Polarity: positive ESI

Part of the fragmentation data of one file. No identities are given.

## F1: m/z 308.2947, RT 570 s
308.2947   1.000

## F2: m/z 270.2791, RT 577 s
270.2791   1.000

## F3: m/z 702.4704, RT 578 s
702.4703   1.000

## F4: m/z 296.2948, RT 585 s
296.2948   1.000

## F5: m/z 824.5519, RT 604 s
824.5518   1.000

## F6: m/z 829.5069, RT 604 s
829.5071   1.000

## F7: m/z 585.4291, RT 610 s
585.4285   1.000; 583.4147   0.348

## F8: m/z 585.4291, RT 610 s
119.0858   1.000; 145.1013   0.695; 107.0856   0.628; 175.1482   0.622; 585.4249   0.562; 505.3614   0.536; 121.1018   0.536; 133.1010   0.512; 105.0701   0.505; 93.0703   0.450; 81.0704   0.423; 159.1169   0.411; 95.0860   0.396; 69.0706   0.332; 512.2314   0.328; 229.0465   0.327; 177.1011   0.323; 185.1334   0.322; 192.1077   0.309; 163.1108   0.299; 74.0924   0.279

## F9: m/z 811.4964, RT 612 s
811.4968   1.000

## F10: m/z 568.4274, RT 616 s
568.4275   1.000; 567.4203   0.336

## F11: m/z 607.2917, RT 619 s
607.2918   1.000; 606.2849   0.006

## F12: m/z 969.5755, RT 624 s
969.5759   1.000

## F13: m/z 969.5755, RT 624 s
883.5045   1.000; 969.5710   0.730; 906.3561   0.174; 845.0849   0.171; 516.3594   0.169; 659.3609   0.158; 95.8556   0.155

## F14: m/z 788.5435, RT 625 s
788.5435   1.000

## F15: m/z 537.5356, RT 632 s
537.5357   1.000

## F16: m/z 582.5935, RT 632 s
582.5935   1.000

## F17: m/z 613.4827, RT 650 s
613.4827   1.000

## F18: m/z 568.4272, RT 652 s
568.4272   1.000; 567.4200   0.405

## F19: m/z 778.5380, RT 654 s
778.5383   1.000

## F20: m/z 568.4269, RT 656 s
568.4269   1.000; 567.4199   0.504

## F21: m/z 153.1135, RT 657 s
153.1135   1.000; 152.1183   0.256

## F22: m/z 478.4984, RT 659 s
478.4984   1.000

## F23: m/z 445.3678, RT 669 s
445.3679   1.000

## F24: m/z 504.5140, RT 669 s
504.5142   1.000

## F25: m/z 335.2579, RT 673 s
335.2579   1.000

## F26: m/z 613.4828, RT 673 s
613.4826   1.000

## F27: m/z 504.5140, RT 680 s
504.5139   1.000

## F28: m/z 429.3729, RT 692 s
429.3730   1.000

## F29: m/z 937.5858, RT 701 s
937.5858   1.000

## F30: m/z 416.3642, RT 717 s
416.3642   1.000; 415.3572   0.798

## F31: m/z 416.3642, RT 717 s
151.0755   1.000; 416.3647   0.860; 150.0676   0.335; 191.1067   0.281; 152.0807   0.073; 122.0728   0.063; 177.0908   0.051; 123.0812   0.037; 163.0753   0.034; 234.0431   0.032; 135.0804   0.032; 304.2807   0.030; 178.0961   0.028; 107.0497   0.027; 87.1207   0.025
